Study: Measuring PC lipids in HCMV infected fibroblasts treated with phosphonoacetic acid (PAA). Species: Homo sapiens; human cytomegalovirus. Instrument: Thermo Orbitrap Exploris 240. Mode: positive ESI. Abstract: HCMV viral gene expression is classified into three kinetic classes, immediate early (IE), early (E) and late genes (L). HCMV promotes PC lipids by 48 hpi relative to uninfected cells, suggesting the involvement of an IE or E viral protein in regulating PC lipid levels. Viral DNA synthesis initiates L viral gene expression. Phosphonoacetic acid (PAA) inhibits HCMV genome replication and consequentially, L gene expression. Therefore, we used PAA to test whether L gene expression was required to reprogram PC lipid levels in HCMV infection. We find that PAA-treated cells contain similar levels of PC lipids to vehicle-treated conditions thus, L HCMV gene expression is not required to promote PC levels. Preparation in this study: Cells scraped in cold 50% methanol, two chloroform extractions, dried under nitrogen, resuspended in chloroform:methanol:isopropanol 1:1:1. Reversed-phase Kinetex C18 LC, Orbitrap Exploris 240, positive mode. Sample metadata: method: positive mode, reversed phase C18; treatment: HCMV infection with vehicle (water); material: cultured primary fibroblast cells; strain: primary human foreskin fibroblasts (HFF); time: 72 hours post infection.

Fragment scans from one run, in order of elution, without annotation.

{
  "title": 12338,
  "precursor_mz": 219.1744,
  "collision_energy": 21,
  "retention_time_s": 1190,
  "Mz": [219.1743,152.9754,122.8530],
  "height": [999,19,21]
}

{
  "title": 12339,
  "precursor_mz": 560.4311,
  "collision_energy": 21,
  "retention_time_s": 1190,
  "Mz": [542.0814,518.4488,425.4127,386.2660,170.1539],
  "height": [934,894,796,807,999]
}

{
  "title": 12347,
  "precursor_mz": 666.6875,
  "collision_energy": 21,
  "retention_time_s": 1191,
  "Mz": [666.6867,565.5669,433.5138,398.3303,348.8879,331.3799,231.8459,126.8601,112.0563,102.1277],
  "height": [158,135,67,70,59,60,63,56,64,999]
}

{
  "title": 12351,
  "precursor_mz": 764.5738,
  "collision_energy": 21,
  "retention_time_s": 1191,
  "Mz": [764.5740,102.1276],
  "height": [374,999]
}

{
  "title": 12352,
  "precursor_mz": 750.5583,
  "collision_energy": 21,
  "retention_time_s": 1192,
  "Mz": [750.5579,607.3925,88.1120],
  "height": [536,13,999]
}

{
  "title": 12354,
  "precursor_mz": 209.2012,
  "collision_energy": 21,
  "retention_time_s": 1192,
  "Mz": [209.2010,149.0232],
  "height": [999,33]
}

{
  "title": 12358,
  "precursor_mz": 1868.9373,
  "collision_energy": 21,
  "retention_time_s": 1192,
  "Mz": [777.8685,608.2445,515.1667,446.2852,304.3807,292.2664,234.9600,227.0799,197.6181,158.7008],
  "height": [880,778,869,844,999,849,833,908,791,807]
}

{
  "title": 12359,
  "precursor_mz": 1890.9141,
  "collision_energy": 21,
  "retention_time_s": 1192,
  "Mz": [1666.6641,969.9494,574.5850,375.8873,321.7778],
  "height": [999,889,942,876,852]
}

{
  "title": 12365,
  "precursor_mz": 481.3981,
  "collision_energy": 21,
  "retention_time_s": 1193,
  "Mz": [440.8491,423.8457,422.8395,381.8002,363.7899,319.8004,318.7914,313.6893,283.1751,133.0861],
  "height": [59,111,627,361,999,60,214,42,165,80]
}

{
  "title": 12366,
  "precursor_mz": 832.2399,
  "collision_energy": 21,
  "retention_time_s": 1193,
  "Mz": [832.2389,429.0883,415.0367,359.0287,355.0700,341.0172,299.0620,285.0102,281.0513,221.0845],
  "height": [999,71,98,129,465,65,172,92,68,108]
}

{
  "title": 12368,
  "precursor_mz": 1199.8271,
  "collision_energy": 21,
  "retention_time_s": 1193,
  "Mz": [1056.6252,625.1260,488.2343,233.1077,208.9330,147.8383,141.0602],
  "height": [878,936,929,788,999,918,830]
}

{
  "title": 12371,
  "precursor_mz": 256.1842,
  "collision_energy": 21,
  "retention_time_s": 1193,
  "Mz": [256.1840,194.0092,125.1071],
  "height": [999,41,7]
}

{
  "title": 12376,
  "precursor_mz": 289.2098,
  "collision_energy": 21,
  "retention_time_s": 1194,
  "Mz": [267.2745,266.1318,108.0790,88.1121,66.0987,54.0640,50.0691],
  "height": [103,114,106,999,106,116,101]
}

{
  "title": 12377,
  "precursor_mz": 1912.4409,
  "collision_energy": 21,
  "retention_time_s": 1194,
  "Mz": [1083.3311,857.1179,814.8219,625.0011,550.5701,343.2212,304.7857,272.4811,159.7076,155.8832],
  "height": [875,835,914,854,888,999,895,992,885,852]
}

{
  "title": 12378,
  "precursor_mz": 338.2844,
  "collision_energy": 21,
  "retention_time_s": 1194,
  "Mz": [338.2846,321.3161,303.3043,256.2635,203.0850,145.0432,97.1012,82.8830],
  "height": [999,120,80,787,217,65,86,57]
}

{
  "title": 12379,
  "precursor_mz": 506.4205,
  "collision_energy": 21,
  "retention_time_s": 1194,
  "Mz": [504.7923,440.7880,279.0150,139.0686,123.9420,116.1068,88.9921],
  "height": [893,729,823,786,669,999,725]
}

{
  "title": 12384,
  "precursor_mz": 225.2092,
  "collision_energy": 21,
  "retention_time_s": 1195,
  "Mz": [102.1277,100.1120,92.9617,88.1119],
  "height": [931,999,80,125]
}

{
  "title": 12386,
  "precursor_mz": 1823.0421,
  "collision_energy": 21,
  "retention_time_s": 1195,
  "Mz": [949.7798,697.7402,603.9163,291.1336,233.3679],
  "height": [953,892,909,903,999]
}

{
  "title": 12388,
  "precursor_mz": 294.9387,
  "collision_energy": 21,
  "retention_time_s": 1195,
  "Mz": [158.9641,133.8894,90.9767],
  "height": [999,217,221]
}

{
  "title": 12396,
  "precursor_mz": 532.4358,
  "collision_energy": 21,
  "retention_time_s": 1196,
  "Mz": [293.1080,222.1185,146.8954,142.1588,142.1227,74.0969],
  "height": [256,288,256,281,999,252]
}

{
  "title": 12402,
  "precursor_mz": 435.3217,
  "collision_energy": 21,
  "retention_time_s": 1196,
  "Mz": [435.3260,307.7345,93.9509,93.8653,63.0455],
  "height": [999,302,319,281,281]
}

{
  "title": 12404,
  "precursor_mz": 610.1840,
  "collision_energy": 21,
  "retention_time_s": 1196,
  "Mz": [610.1839,537.5331,415.0333,399.3035,355.0696,296.0369,292.0540,221.0839,120.8583,116.0099],
  "height": [999,167,137,115,826,131,124,211,111,113]
}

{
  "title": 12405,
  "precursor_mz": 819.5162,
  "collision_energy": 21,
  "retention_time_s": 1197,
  "Mz": [429.2394,398.9072,323.9478,270.9821,264.0714,259.2158,203.0858,156.1748,155.1462],
  "height": [190,152,169,142,158,148,999,198,125]
}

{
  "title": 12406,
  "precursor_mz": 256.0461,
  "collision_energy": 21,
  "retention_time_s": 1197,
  "Mz": [256.0461,194.0093,125.1074],
  "height": [999,536,131]
}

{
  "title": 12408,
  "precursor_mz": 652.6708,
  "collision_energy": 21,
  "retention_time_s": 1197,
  "Mz": [652.6713,565.5659,384.8355,357.9538,232.2776,173.0467,145.0433,129.8374,118.9237,88.1120],
  "height": [321,90,57,55,61,61,53,59,48,999]
}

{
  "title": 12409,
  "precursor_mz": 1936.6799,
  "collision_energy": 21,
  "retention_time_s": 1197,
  "Mz": [1694.5966,1461.1857,1334.6992,1200.7114,1009.5054,974.9966,660.6790,338.7472,266.0749],
  "height": [835,794,999,812,930,759,786,735,790]
}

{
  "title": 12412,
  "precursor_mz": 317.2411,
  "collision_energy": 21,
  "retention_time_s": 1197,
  "Mz": [120.1071,102.1277,73.9358,61.0796],
  "height": [83,999,70,85]
}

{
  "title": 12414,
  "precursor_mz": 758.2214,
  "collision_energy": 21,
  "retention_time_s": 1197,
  "Mz": [758.2211,503.1075,429.0877,415.0367,359.0285,355.0712,341.0186,299.0619,281.0506,149.0450],
  "height": [999,109,133,148,135,125,63,234,147,99]
}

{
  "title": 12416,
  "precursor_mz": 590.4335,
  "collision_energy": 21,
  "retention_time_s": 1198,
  "Mz": [590.4310,514.5740,460.7908,330.8433,252.8785,157.0439,149.0789,115.9492,102.1276,78.0146],
  "height": [232,165,140,141,127,117,132,140,999,126]
}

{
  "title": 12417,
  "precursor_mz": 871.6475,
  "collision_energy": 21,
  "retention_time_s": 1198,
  "Mz": [722.1615,237.7588,209.2013,142.8172],
  "height": [92,94,999,85]
}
